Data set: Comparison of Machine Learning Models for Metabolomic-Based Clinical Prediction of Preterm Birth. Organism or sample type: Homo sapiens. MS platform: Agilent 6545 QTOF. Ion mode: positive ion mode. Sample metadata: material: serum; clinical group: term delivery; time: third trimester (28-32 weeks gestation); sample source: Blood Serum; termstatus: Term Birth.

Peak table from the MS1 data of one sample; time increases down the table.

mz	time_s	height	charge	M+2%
406.215	311	4.6e2	-	-
969.568	311	3.3e2	-	-
240.121	312	1.5e3	-	-
224.126	312	5.0e2	-	-
131.085	312	4.7e2	-	-
110.008	312	4.0e2	-	-
193.997	312	3.4e2	-	-
279.120	312	5.5e2	-	-
249.109	313	1.0e3	-	-
263.125	313	4.4e2	-	-
167.013	313	4.1e2	-	-
295.151	313	5.9e2	-	-
135.044	313	4.9e2	-	-
210.111	313	3.3e2	-	-
172.073	314	4.4e2	-	-
167.107	314	4.6e2	-	-
107.513	314	3.5e2	-	-
208.130	314	9.5e2	-	-
885.522	314	4.6e2	-	-
317.192	315	1.4e3	-	-
217.107	315	9.6e2	-	-
959.565	315	4.9e2	-	-
291.111	315	1.4e3	-	-
728.749	315	4.1e2	-	-
709.775	315	1.9e3	2	-
720.766	315	1.4e3	2	-
717.758	315	1.3e3	2	-
243.120	315	1.2e3	-	-
207.159	315	1.0e3	-	-
731.758	315	4.2e2	-	-
698.784	316	1.5e3	2	-
123.057	316	9.8e2	-	-
148.544	316	3.7e2	-	-
283.115	316	1.3e3	-	-
130.122	316	6.0e2	-	-
386.239	316	4.6e2	-	-
943.988	317	4.2e2	-	-
223.073	317	3.0e2	-	-
299.146	317	4.7e2	-	-
497.308	317	4.4e2	-	-
996.588	317	3.4e2	1	-
227.089	318	1.4e3	-	-
353.120	318	9.2e2	-	-
210.146	318	4.8e2	-	-
140.068	318	3.1e2	-	-
429.172	318	1.7e3	1	-
383.202	318	5.6e2	-	-
331.171	319	3.3e2	-	-
225.146	319	3.2e2	-	-
321.130	319	9.9e2	-	-
106.004	319	3.5e2	-	-
193.997	319	3.3e2	-	-
327.140	320	4.7e2	-	-
223.094	320	1.4e3	-	-
449.234	320	5.0e2	-	-
167.107	320	4.7e2	-	-
267.156	320	1.5e3	-	-
450.241	320	3.7e2	-	-
479.281	321	1.5e3	1	-
245.114	321	1.2e3	-	-
231.022	321	6.0e2	-	-
293.135	321	4.0e2	-	-
271.078	321	3.7e2	-	-
197.079	321	3.1e2	-	-
221.114	321	1.2e3	-	-
362.222	321	3.9e2	-	-
265.104	322	5.0e2	-	-
291.117	322	3.7e2	-	-
153.091	323	4.2e2	-	-
447.219	323	3.6e2	-	-
215.065	323	9.7e2	-	-
90.008	323	3.2e2	-	-
209.049	324	4.2e2	-	-
218.211	324	9.2e2	-	-
197.117	325	5.8e2	-	-
127.539	325	3.8e2	-	-
197.078	326	1.3e3	-	-
638.723	326	9.0e2	2	-
630.740	326	5.4e2	-	-
219.060	326	3.9e2	-	-
160.957	326	3.8e2	-	-
619.750	326	8.3e2	2	-
237.109	326	1.0e3	-	-
523.307	326	9.9e2	-	-
369.151	326	6.7e2	-	-
101.044	327	3.7e2	-	-
247.086	327	4.6e2	-	-
91.006	327	4.1e2	-	-
163.132	327	1.5e3	-	-
184.002	327	3.2e2	-	-
107.070	327	3.0e2	-	-
221.078	328	5.9e2	-	-
355.135	328	3.7e2	-	-
493.260	328	3.4e2	-	-
194.086	328	7.9e2	-	-
232.190	329	3.3e2	-	-
146.980	329	3.3e2	-	-
241.104	329	6.5e2	-	-
123.081	329	5.1e2	-	-
235.094	330	5.8e2	-	-
249.041	330	3.4e2	-	-
273.169	330	1.4e3	-	-
268.085	330	1.0e3	-	-
415.163	330	7.3e2	-	-
125.096	330	6.8e2	-	-
284.057	330	5.3e2	-	-
139.007	331	1.6e3	-	-
208.086	331	1.3e3	-	-
125.541	331	1.2e3	-	-
180.033	331	7.7e2	-	-
255.057	331	5.5e2	-	-
165.067	331	4.8e2	-	-
283.050	331	4.6e2	-	-
293.136	331	3.2e2	-	-
160.057	331	3.2e2	-	-
171.101	331	1.3e3	-	-
135.048	331	6.7e2	-	-
309.166	331	4.8e2	-	-
421.179	331	3.9e2	-	-
334.017	331	3.4e2	-	-
271.151	331	1.6e3	-	-
567.333	332	5.9e2	-	-
497.308	332	3.1e2	-	-
279.120	332	8.8e2	-	-
309.130	332	6.0e2	-	-
156.559	332	6.5e2	-	-
233.138	332	6.0e2	-	-
223.130	333	1.1e3	-	-
215.127	333	1.0e3	-	-
345.187	333	9.4e2	-	-
194.116	333	3.1e2	-	-
277.102	333	6.7e2	-	-
154.123	333	1.7e3	-	-
329.156	334	7.4e2	-	-
263.126	334	3.3e2	-	-
299.146	334	3.9e2	-	-
208.035	335	1.1e3	-	-
234.993	335	5.1e2	-	-
206.996	335	4.2e2	-	-
283.027	335	3.0e2	-	-
217.990	335	6.6e2	-	-
375.197	335	4.0e2	-	-
167.012	335	3.6e2	-	-
262.987	335	5.0e2	-	-
285.130	335	4.7e2	-	-
197.115	336	4.9e2	-	-
331.151	336	3.5e2	-	-
249.109	336	1.3e3	-	-
101.059	336	4.3e2	-	-
450.274	336	4.5e2	-	-
235.154	336	4.1e2	-	-
611.359	337	3.3e2	-	-
221.079	337	1.2e3	-	-
271.115	337	9.4e2	-	-
205.084	337	6.4e2	-	-
281.099	337	5.8e2	-	-
285.166	337	1.5e3	-	-
321.130	337	4.9e2	-	-
109.101	337	4.8e2	-	-
213.109	338	1.6e3	-	-
135.555	338	1.4e3	-	-
292.069	338	7.0e2	-	-
237.146	338	3.5e2	-	-
140.068	338	3.3e2	-	-
131.002	338	1.3e3	-	-
210.102	338	9.5e2	-	-
217.081	338	6.5e2	-	-
238.141	338	4.7e2	-	-
86.518	338	3.2e2	-	-
275.080	338	1.5e3	-	-
172.028	338	5.8e2	-	-
99.080	338	5.4e2	-	-
337.125	338	5.0e2	-	-
419.223	338	3.7e2	-	-
126.549	338	3.7e2	-	-
188.000	338	3.1e2	-	-
196.103	339	7.4e2	-	-
307.151	339	5.0e2	-	-
339.140	339	4.0e2	-	-
312.149	339	3.8e2	-	-
263.125	339	3.2e2	-	-
208.131	340	1.4e3	-	-
303.119	340	4.8e2	-	-
146.980	340	3.5e2	-	-
293.135	340	3.3e2	-	-
177.089	340	5.5e2	-	-
253.104	341	1.3e3	-	-
186.221	341	9.5e2	-	-
235.129	341	4.0e2	-	-
234.112	341	5.7e2	-	-
291.120	341	4.0e2	-	-
267.119	341	8.4e2	-	-
160.957	341	4.3e2	-	-
198.149	342	1.0e3	-	-
128.107	342	7.4e2	-	-
494.300	342	4.4e2	-	-
270.138	342	3.1e2	-	-
199.094	342	4.8e2	-	-
193.996	343	3.0e2	-	-
493.297	343	1.8e3	-	-
